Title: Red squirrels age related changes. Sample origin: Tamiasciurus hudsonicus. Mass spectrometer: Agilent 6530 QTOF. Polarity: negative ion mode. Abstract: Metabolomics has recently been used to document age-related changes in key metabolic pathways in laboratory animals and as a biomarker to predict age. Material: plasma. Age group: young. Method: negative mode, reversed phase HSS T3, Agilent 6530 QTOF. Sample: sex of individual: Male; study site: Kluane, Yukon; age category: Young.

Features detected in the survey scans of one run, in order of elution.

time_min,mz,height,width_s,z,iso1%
21.93,534.094,2.3e3,4,-,-
21.93,913.367,1.7e3,4,-,-
21.93,907.345,1.3e3,3,1,47
21.94,513.175,6.4e3,5,1,24
21.94,506.128,4.6e3,5,-,-
21.94,531.134,4.6e3,4,1,42
21.94,507.149,4.4e3,5,-,-
21.94,271.228,3.2e3,5,1,22
21.94,503.142,2.7e3,5,1,51
21.94,525.130,2.4e3,5,-,-
21.94,727.446,2.3e3,3,1,46
21.94,610.245,1.9e3,8,1,44
21.94,508.145,1.5e3,4,-,-
21.94,938.511,1.5e3,5,1,68
21.94,928.486,1.3e3,4,-,-
21.94,369.213,3.7e3,5,1,33
21.94,606.306,3.6e3,4,1,31
21.94,581.162,2.5e3,5,1,23
21.94,305.247,2.0e3,4,-,-
21.94,450.259,1.9e3,4,-,-
21.94,371.223,1.8e3,3,-,-
21.94,575.147,1.8e3,3,-,-
21.94,596.281,1.6e3,4,1,41
21.94,571.136,1.4e3,4,-,-
21.95,619.290,2.8e3,13,-,-
21.95,309.174,2.8e3,4,-,-
21.95,288.621,1.9e3,10,-,-
21.96,429.301,6.7e3,3,1,32
21.96,475.306,6.5e3,2,1,30
21.96,257.177,2.8e3,8,1,22
21.96,433.295,2.4e3,5,1,39
21.96,269.213,2.1e3,5,-,-
21.96,185.191,1.8e3,6,-,-
21.96,497.289,1.5e3,4,-,-
21.97,229.180,1.8e3,11,-,-
21.98,293.214,2.1e3,4,1,26
21.99,896.533,5.6e3,3,1,56
21.99,487.309,3.6e3,4,1,36
21.99,622.291,7.5e3,4,-,-
21.99,700.306,6.5e3,4,1,37
21.99,624.288,3.0e3,4,-,-
21.99,690.277,2.4e3,4,1,42
21.99,768.295,2.1e3,5,1,48
21.99,762.277,1.9e3,5,-,-
22.00,694.290,3.8e3,4,1,30
22.00,712.262,1.8e3,4,1,43
22.01,132.868,1.9e3,12,-,-
22.02,462.381,1.5e3,3,-,-
22.03,173.926,5.7e3,7,-,-
22.03,134.865,2.3e3,3,-,-
22.03,279.232,2.1e3,5,-,-
22.03,363.218,1.7e3,7,-,-
22.03,207.052,1.5e3,10,-,-
22.04,314.119,8.0e3,3,1,27
22.04,544.267,7.9e3,4,1,32
22.04,317.212,7.5e3,4,1,23
22.04,119.036,7.1e3,5,1,12
22.04,129.936,4.7e3,9,-,-
22.04,957.595,4.3e3,3,1,59
22.04,337.238,4.2e3,3,1,22
22.04,179.056,2.2e3,11,-,-
22.04,466.294,2.1e3,3,1,50
22.04,660.264,2.1e3,5,1,50
22.04,285.117,2.1e3,3,-,-
22.04,319.227,2.0e3,9,-,-
22.04,368.246,1.7e3,7,-,-
22.04,724.308,1.5e3,5,-,-
22.04,151.039,1.4e3,5,-,-
22.04,161.045,1.4e3,9,-,-
22.04,199.173,1.3e3,6,-,-
22.04,225.062,1.2e3,11,-,-
22.04,656.318,7.4e3,4,1,40
22.04,594.304,6.9e3,3,1,43
22.04,131.945,6.1e3,6,-,-
22.04,381.260,5.8e3,4,1,28
22.04,598.248,2.3e3,4,-,-
22.04,602.303,2.2e3,3,-,-
22.04,674.272,2.2e3,3,1,54
22.04,215.033,1.9e3,10,-,-
22.04,863.556,1.8e3,20,-,-
22.04,98.939,1.8e3,7,-,-
22.04,617.402,1.8e3,4,-,-
22.04,576.204,1.8e3,4,-,-
22.04,662.292,1.7e3,4,-,-
22.04,146.925,1.7e3,12,-,-
22.04,534.236,1.7e3,4,-,-
22.04,217.952,1.4e3,5,-,-
22.04,953.560,1.3e3,3,1,70
22.05,380.258,8.1e3,5,-,-
22.05,163.897,3.1e3,11,-,-
22.05,438.266,2.1e3,4,-,-
22.05,981.592,2.1e3,3,-,-
22.05,646.290,2.0e3,4,-,-
22.05,584.281,2.0e3,4,-,-
22.05,279.163,1.8e3,3,-,-
22.05,165.894,1.7e3,6,-,-
22.05,498.321,1.5e3,3,-,-
22.05,409.229,1.4e3,3,-,-
22.06,568.268,4.0e3,3,-,-
22.06,119.908,2.6e3,11,-,-
22.06,145.926,2.3e3,11,-,-
22.06,128.950,2.2e3,8,-,-
22.06,583.321,1.3e3,3,-,-
22.08,174.955,4.8e3,5,-,-
22.08,552.330,4.3e3,3,1,38
22.08,407.289,3.1e3,3,-,-
22.08,192.928,1.4e3,10,-,-
22.08,180.973,1.4e3,10,-,-
22.08,102.944,1.4e3,3,-,-
22.09,885.550,7.8e3,22,1,63
22.09,389.163,3.7e3,4,-,-
22.09,242.943,1.4e3,5,-,-
22.09,768.428,1.3e3,4,-,-
22.09,335.221,6.3e3,2,1,18
22.09,309.174,3.8e3,6,-,-
22.09,682.394,3.0e3,2,1,40
22.09,279.165,2.1e3,6,-,-
22.09,249.161,1.3e3,5,-,-
22.10,333.221,3.1e3,3,-,-
22.10,365.231,3.0e3,3,-,-
22.10,357.263,2.2e3,3,1,27
22.10,888.535,2.1e3,5,1,49
22.10,718.390,1.4e3,4,1,52
22.11,840.506,7.7e3,3,1,52
22.11,636.261,7.1e3,5,1,39
22.11,622.291,5.5e3,2,-,-
22.11,700.304,5.5e3,2,-,-
22.11,832.567,4.3e3,2,-,-
22.11,816.572,2.8e3,2,-,-
22.11,269.213,2.8e3,3,1,26
22.11,694.289,2.7e3,3,-,-
22.11,486.343,2.0e3,4,-,-
22.11,712.262,1.6e3,3,-,-
22.11,426.170,1.4e3,3,-,-
22.12,650.277,8.0e3,6,1,49
22.12,227.201,5.7e3,4,-,-
22.12,401.290,5.1e3,4,1,23
22.12,433.239,3.0e3,2,-,-
22.12,790.525,2.9e3,3,1,42
22.12,621.364,1.9e3,4,-,-
22.13,447.190,3.0e3,3,-,-
22.13,566.543,2.9e3,4,-,-
22.13,213.186,1.7e3,4,-,-
22.13,669.422,1.3e3,2,-,-
22.14,382.182,4.2e3,5,-,-
22.14,399.185,3.4e3,5,1,38
22.14,652.437,2.1e3,3,-,-
22.14,653.444,1.5e3,2,1,36
22.15,386.198,3.7e3,3,-,-
22.16,479.304,4.1e3,2,-,-
22.16,798.519,2.9e3,3,1,46
22.16,279.232,2.6e3,4,-,-
22.16,528.309,2.1e3,6,-,-
22.17,953.564,5.1e3,3,-,-
22.17,576.204,2.6e3,4,1,37
22.17,501.478,1.3e3,4,-,-
22.18,410.140,3.2e3,3,-,-
22.18,977.563,3.0e3,3,1,49
22.18,864.517,1.3e3,5,1,62
22.19,544.269,7.0e3,3,1,30
22.19,295.228,5.1e3,4,-,-
22.19,431.313,1.9e3,3,-,-
22.19,490.297,1.8e3,4,-,-
22.19,577.375,1.8e3,3,-,-
22.19,480.312,5.8e3,3,-,-
22.19,626.278,4.6e3,4,1,31
22.19,451.306,2.7e3,4,-,-
22.19,225.185,2.3e3,3,-,-
22.19,579.319,2.2e3,2,-,-
22.19,670.294,1.4e3,3,-,-
22.20,712.403,4.6e3,4,1,40
22.20,598.291,2.7e3,4,-,-
22.20,817.512,2.6e3,4,-,-
22.20,455.263,1.6e3,6,1,37
22.20,423.245,1.3e3,2,-,-
22.21,546.319,3.4e3,3,1,39
22.21,762.416,3.0e3,4,1,46
22.21,305.248,2.6e3,3,-,-
22.21,134.865,1.9e3,16,-,-
22.21,132.941,1.7e3,7,-,-
22.21,844.569,1.7e3,2,-,-
22.21,413.216,1.4e3,4,-,-
22.21,742.414,1.4e3,5,1,50
22.22,622.292,3.0e3,5,1,33
22.22,700.310,2.7e3,5,1,33
22.22,798.446,2.6e3,6,1,53
22.22,710.387,2.0e3,6,1,51
22.22,427.193,1.7e3,3,-,-
22.22,620.319,1.6e3,4,-,-
22.22,780.425,1.3e3,4,-,-
22.23,257.212,8.3e3,3,1,17
22.23,888.525,2.9e3,5,1,44
22.23,213.185,2.9e3,3,-,-
22.23,163.897,2.4e3,6,-,-
22.23,136.992,1.8e3,4,-,-
22.23,662.371,1.7e3,3,1,43
22.23,766.419,1.6e3,4,1,40
22.23,325.194,1.5e3,4,-,-
22.23,110.976,1.4e3,6,-,-
22.24,319.160,3.1e3,10,-,-
